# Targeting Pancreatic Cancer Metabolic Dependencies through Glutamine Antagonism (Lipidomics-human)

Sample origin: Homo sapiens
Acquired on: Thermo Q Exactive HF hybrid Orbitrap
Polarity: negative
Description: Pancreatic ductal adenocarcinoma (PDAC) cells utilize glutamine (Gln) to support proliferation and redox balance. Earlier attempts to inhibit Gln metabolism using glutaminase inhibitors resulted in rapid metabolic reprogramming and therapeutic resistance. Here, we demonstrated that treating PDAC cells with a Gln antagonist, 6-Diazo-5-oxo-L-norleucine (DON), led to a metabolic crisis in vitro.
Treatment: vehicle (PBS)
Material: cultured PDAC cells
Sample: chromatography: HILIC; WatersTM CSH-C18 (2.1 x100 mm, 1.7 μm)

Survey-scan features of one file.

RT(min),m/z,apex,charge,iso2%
6.46,203.031,1.8e4,-,-
6.48,114.936,4.7e4,-,-
6.48,169.097,4.2e4,1,-
6.48,203.032,2.1e4,-,-
6.50,74.992,1.1e5,-,-
6.50,132.055,9.8e4,-,-
6.50,94.963,5.9e4,-,-
6.50,181.007,5.0e4,-,-
6.50,93.000,4.1e4,-,-
6.50,121.489,2.3e4,-,-
6.50,157.050,2.3e4,-,-
6.50,186.078,2.0e4,-,-
6.50,174.954,1.9e4,-,-
6.53,125.899,4.1e4,-,-
6.53,122.967,2.0e4,-,-
6.55,96.976,7.1e4,-,-
6.55,114.935,6.4e4,-,-
6.58,401.076,5.3e4,1,-
6.58,425.119,5.0e4,1,-
6.58,107.933,4.2e4,-,-
6.58,172.061,1.8e4,-,-
6.60,94.963,6.8e4,-,-
6.60,298.105,5.0e4,1,-
6.65,145.051,1.0e5,-,-
6.65,91.029,7.9e4,-,-
6.65,121.050,7.2e4,-,-
6.65,131.035,6.3e4,-,-
6.65,82.040,5.4e4,-,-
6.65,163.062,3.9e4,-,-
6.65,120.055,3.9e4,-,-
6.65,106.060,3.5e4,-,-
6.65,171.067,3.1e4,-,-
6.65,111.040,3.0e4,-,-
6.65,130.040,2.8e4,-,-
6.65,90.008,2.6e4,-,-
6.65,122.034,2.6e4,-,-
6.65,118.040,2.5e4,-,-
6.65,121.488,2.4e4,-,-
6.65,186.077,2.4e4,-,-
6.65,148.050,2.3e4,-,-
6.65,157.051,2.3e4,-,-
6.65,159.067,2.2e4,-,-
6.65,136.051,2.0e4,-,-
6.67,116.933,6.2e4,-,-
6.67,265.043,3.8e4,-,-
6.69,110.997,3.9e4,-,-
6.69,147.043,2.1e4,-,-
6.69,77.756,1.8e4,-,-
6.72,94.996,6.5e4,-,-
6.74,164.108,7.4e4,-,-
6.74,112.022,2.5e4,-,-
6.74,121.534,1.8e4,-,-
6.76,170.996,5.6e4,-,-
6.76,77.968,3.0e4,-,-
6.79,164.032,1.1e5,1,-
6.79,120.044,8.7e4,-,-
6.79,121.532,3.1e4,-,-
6.79,77.777,2.6e4,-,-
6.79,404.129,2.3e4,-,-
6.81,114.935,4.6e4,-,-
6.81,418.167,4.2e4,-,-
6.81,107.933,3.2e4,-,-
6.81,77.778,2.9e4,-,-
6.81,328.044,2.4e4,-,-
6.81,90.986,1.8e4,-,-
6.84,94.996,7.2e4,-,-
6.84,174.139,4.8e4,-,-
6.84,116.034,4.6e4,-,-
6.84,125.899,3.7e4,-,-
6.84,74.024,3.3e4,-,-
6.84,110.998,2.5e4,-,-
6.84,198.953,2.2e4,-,-
6.84,91.037,2.0e4,-,-
6.84,90.955,1.9e4,-,-
6.86,174.057,5.3e4,-,-
6.86,121.533,3.8e4,-,-
6.86,77.778,3.3e4,-,-
6.86,121.050,3.2e4,-,-
6.86,77.755,3.0e4,-,-
6.86,171.067,2.6e4,-,-
6.86,243.995,2.2e4,-,-
6.86,118.040,1.9e4,-,-
6.86,76.981,1.8e4,-,-
6.88,238.038,3.8e4,-,-
6.88,156.074,3.2e4,-,-
6.88,77.744,2.4e4,-,-
6.88,121.466,2.2e4,-,-
6.88,99.924,2.0e4,-,-
6.90,169.097,4.6e4,-,-
6.90,77.779,3.7e4,-,-
6.90,156.075,3.2e4,-,-
6.90,117.927,2.7e4,-,-
6.90,249.048,2.1e4,-,-
6.90,100.932,1.9e4,-,-
6.90,161.063,1.9e4,-,-
6.90,111.008,1.8e4,-,-
6.92,338.036,9.8e4,1,9
6.92,360.070,5.6e4,-,-
6.92,361.158,4.7e4,-,-
6.92,121.489,4.6e4,-,-
